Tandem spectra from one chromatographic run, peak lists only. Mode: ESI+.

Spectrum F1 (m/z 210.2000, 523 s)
125.0708	21
126.0549	100
127.0391	47
127.0581	21

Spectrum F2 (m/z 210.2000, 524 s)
57.0888	5
113.1308	3
125.0860	1
127.0290	6
138.0765	100
147.1937	1
150.0885	4
151.0821	1
153.1790	35
154.1832	1
164.1661	1
168.0713	2
175.1842	3
177.1826	2
191.2168	4
192.2036	26
193.2160	7

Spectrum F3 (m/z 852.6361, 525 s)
477.2813	55
477.9312	18
598.1959	19
667.5258	46
685.4844	41
688.0979	15
713.9882	45
719.5184	24
750.1636	16
764.5103	33
765.6785	100
766.5984	25
768.7628	15
771.4662	17
775.6962	28
792.6437	23
816.5179	52
817.6769	71
820.4950	32
821.6165	24
834.5764	97
835.6166	76

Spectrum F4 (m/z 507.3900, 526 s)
131.1402	4
132.1218	100
295.1876	4
376.2823	21
377.3280	5
391.3456	6
394.6810	4
395.3514	73
402.4311	4
408.3560	24
420.3385	9
431.4133	8
443.0032	6
444.1933	6
447.3423	13
449.3099	22
461.4221	4
462.3717	16
471.5043	5
475.3732	19
489.3744	46
490.3445	9

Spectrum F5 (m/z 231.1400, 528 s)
95.1025	11
107.1220	23
109.1093	70
119.0732	9
121.1045	64
123.0643	41
135.1464	35
137.1081	14
147.1506	19
149.0106	38
153.0027	7
161.1233	59
171.1435	11
173.0714	9
175.0855	100
175.8055	7
185.1431	11
187.1808	10
189.1100	82
199.2078	8
203.0996	38
213.1154	62

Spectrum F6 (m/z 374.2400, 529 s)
123.1409	11
157.1237	6
167.1860	7
169.1810	26
183.0660	13
239.2020	6
253.2678	13
255.2003	7
277.2490	8
290.2914	28
291.2798	9
293.2997	9
298.1960	11
311.3172	42
316.2376	7
317.3151	7
318.3378	10
328.3514	11
329.1925	60
339.3411	11
356.3286	100
357.3036	49

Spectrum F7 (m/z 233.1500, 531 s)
107.0493	7
135.0805	83
147.0804	3
149.0598	47
149.0963	6
159.0806	4
159.1170	4
161.0962	4
163.0755	4
173.0962	4
175.1118	7
177.0911	11
177.1273	3
187.1118	11
189.1278	3
191.1069	10
205.0865	3
205.1224	18
205.1588	4
215.1064	4
215.1432	28
233.1538	100

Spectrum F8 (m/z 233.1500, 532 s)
113.1473	1
121.1479	2
133.1043	1
135.0888	44
137.1094	2
149.1496	37
151.1234	1
159.1984	2
161.0740	3
173.1287	9
175.1650	7
177.1711	9
187.1651	9
189.2262	4
190.2016	1
191.1756	11
203.2037	1
205.1721	18
215.2014	100

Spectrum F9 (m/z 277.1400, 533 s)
109.1011	3
123.0804	5
135.0805	2
137.0963	3
149.0234	100
149.0599	6
149.0964	2
177.0910	4
189.0910	3
191.1064	3
203.0701	7
203.1067	4
217.0860	4
217.1222	2
219.1381	3
221.0812	3
231.1382	4
235.1331	4
259.1328	8
259.1692	6
259.2054	3
277.1431	47

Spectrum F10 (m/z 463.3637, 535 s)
255.0966	1
353.1704	1
360.3126	3
361.1537	4
366.3367	1
375.4276	3
376.3183	100
381.4408	1
387.1098	2
400.1414	1
403.3374	3
405.3156	4
407.3699	3
417.4650	4
418.3118	18
419.3304	1
427.2955	1
431.2581	4
445.4128	11
446.2795	10

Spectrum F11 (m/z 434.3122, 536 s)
113.1337	6
123.0429	9
234.2265	5
332.1695	6
333.2390	5
334.7110	100
347.8052	5
353.2161	6
355.3306	6
363.3849	6
371.2134	14
374.3383	6
376.2754	31
377.3431	7
381.4264	34
384.7596	10
389.3333	16
398.2487	7
399.3495	10
402.3454	8
416.2536	66
417.2352	32

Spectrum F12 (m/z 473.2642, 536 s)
221.2332	9
253.1972	36
265.3225	27
341.3930	7
370.3510	12
371.3459	12
374.2905	100
379.4198	8
399.4232	13
409.3682	22
410.3117	15
413.2140	19
415.3416	27
416.2544	8
417.4103	13
426.3960	8
427.3186	20
428.3665	15
441.2693	47
454.4316	15
455.3246	70
456.3241	27

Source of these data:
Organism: Homo sapiens
Instrument: LTQ Orbitrap Velos
Treatment: icMERS-CoV infection
Method: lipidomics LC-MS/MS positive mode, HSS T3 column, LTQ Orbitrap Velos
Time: 0 h
Material: primary human airway epithelial cells
Project: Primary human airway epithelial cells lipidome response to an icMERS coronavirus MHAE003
